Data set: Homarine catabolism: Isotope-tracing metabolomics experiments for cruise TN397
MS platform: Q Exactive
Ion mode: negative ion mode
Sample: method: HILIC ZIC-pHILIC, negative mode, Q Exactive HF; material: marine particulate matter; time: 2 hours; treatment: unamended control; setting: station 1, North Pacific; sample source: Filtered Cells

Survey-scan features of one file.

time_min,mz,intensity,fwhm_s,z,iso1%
16.92,84.0444,6.3e4,38,-,-
16.92,232.0840,6.3e4,29,-,-
16.92,132.0388,6.2e4,28,-,-
16.92,188.0938,5.6e4,12,-,-
16.92,229.0844,5.5e4,27,-,-
16.92,208.9497,5.1e4,19,-,-
16.92,241.0846,4.5e4,23,-,-
16.92,103.0291,4.4e4,11,-,-
16.92,226.0734,4.1e4,18,-,-
16.92,102.0186,4.1e4,14,-,-
16.93,82.9599,6.1e4,49,-,-
16.93,164.0653,5.2e4,13,-,-
16.95,61.0174,3.6e5,4,-,-
16.95,151.0506,1.0e5,32,-,-
16.95,118.9259,4.5e4,19,-,-
16.95,94.9920,4.3e4,15,-,-
16.95,165.0409,4.1e4,14,-,-
16.95,134.0545,3.8e4,14,-,-
16.96,110.0431,1.6e5,56,-,-
16.96,143.0356,9.4e4,20,-,-
16.96,176.0824,7.1e4,11,-,-
16.96,80.0243,6.7e4,6,-,-
16.96,199.0736,6.3e4,12,-,-
16.96,141.0661,5.3e4,17,-,-
16.96,108.0323,4.5e4,12,-,-
16.96,108.0275,4.4e4,11,-,-
16.96,153.0662,4.3e4,14,-,-
16.98,99.0553,4.5e4,12,-,-
17.00,137.0712,5.1e4,30,-,-
17.00,115.0503,4.9e4,18,-,-
17.01,146.0546,9.0e4,20,-,-
17.01,125.0711,5.3e4,33,-,-
17.01,155.0454,5.2e4,18,-,-
17.01,167.0569,4.5e4,37,-,-
17.01,172.0705,4.0e4,5,-,-
17.04,61.0360,1.2e5,44,-,-
17.06,208.9497,4.9e4,10,-,-
17.09,123.0384,5.9e4,16,-,-
17.09,256.9468,4.9e4,48,-,-
17.09,122.0239,4.4e4,11,-,-
17.09,119.0479,3.9e4,16,-,-
17.10,134.9810,1.8e5,179,-,-
17.10,272.9244,4.4e4,18,-,-
17.10,117.0911,4.2e4,21,-,-
17.13,214.0807,9.4e4,18,-,-
17.18,112.9846,4.1e4,14,-,-
17.21,61.0271,9.4e4,16,-,-
17.23,209.0090,2.9e5,10,1,13
17.23,165.0188,9.1e4,13,-,-
17.23,207.0885,4.8e4,10,-,-
17.24,61.1153,2.0e5,25,-,-
17.24,88.0029,1.5e5,36,-,-
17.24,199.0622,5.7e4,23,-,-
17.24,149.0349,5.2e4,23,-,-
17.24,109.0034,3.9e4,19,-,-
17.26,141.0298,5.0e4,19,-,-
17.29,177.0413,5.4e4,23,-,-
17.29,263.9120,5.2e4,7,-,-
17.29,66.0166,5.2e4,27,-,-
17.29,91.0390,4.5e4,41,-,-
17.32,155.0454,5.1e4,18,-,-
17.32,211.0737,3.9e4,14,-,-
17.34,153.0299,4.8e4,12,-,-
17.34,135.9701,3.9e4,11,-,-
17.34,174.9406,3.8e4,9,-,-
17.34,190.0618,3.8e4,16,-,-
17.35,228.0700,4.4e4,6,-,-
17.35,239.1058,4.3e4,23,-,-
17.38,241.0845,5.8e4,9,-,-
17.38,226.9120,4.3e4,21,-,-
17.38,199.0736,4.2e4,18,-,-
17.40,96.0444,6.0e4,15,-,-
17.40,92.0131,4.8e4,8,-,-
17.40,137.0712,4.0e4,9,-,-
17.40,109.0033,3.9e4,5,-,-
17.42,155.0356,6.3e4,9,-,-
17.42,118.0037,5.1e4,9,-,-
17.42,131.0606,4.3e4,6,-,-
17.42,110.0369,3.8e4,8,-,-
17.43,132.0388,7.4e4,35,-,-
17.43,227.0575,4.5e4,22,-,-
17.43,96.0319,4.4e4,14,-,-
17.43,232.0841,4.3e4,9,-,-
17.45,99.9247,5.7e4,17,-,-
17.46,114.9331,7.4e4,20,-,-
17.46,170.0467,4.2e4,8,-,-
17.46,178.0730,4.2e4,8,-,-
17.46,203.0571,3.9e4,7,-,-
17.48,117.9277,1.5e5,15,-,-
17.48,194.9056,1.3e5,17,-,-
17.49,61.0270,7.9e4,15,-,-
17.49,167.0569,5.0e4,20,-,-
17.51,136.9392,3.7e5,4,-,-
17.51,78.9178,2.4e5,4,-,-
17.51,61.1154,2.4e5,20,-,-
17.51,80.9157,2.2e5,4,-,-
17.51,136.8908,1.6e5,4,-,-
17.51,61.0360,1.4e5,12,-,-
17.51,112.9846,6.1e4,18,-,-
17.53,213.0889,6.7e4,11,-,-
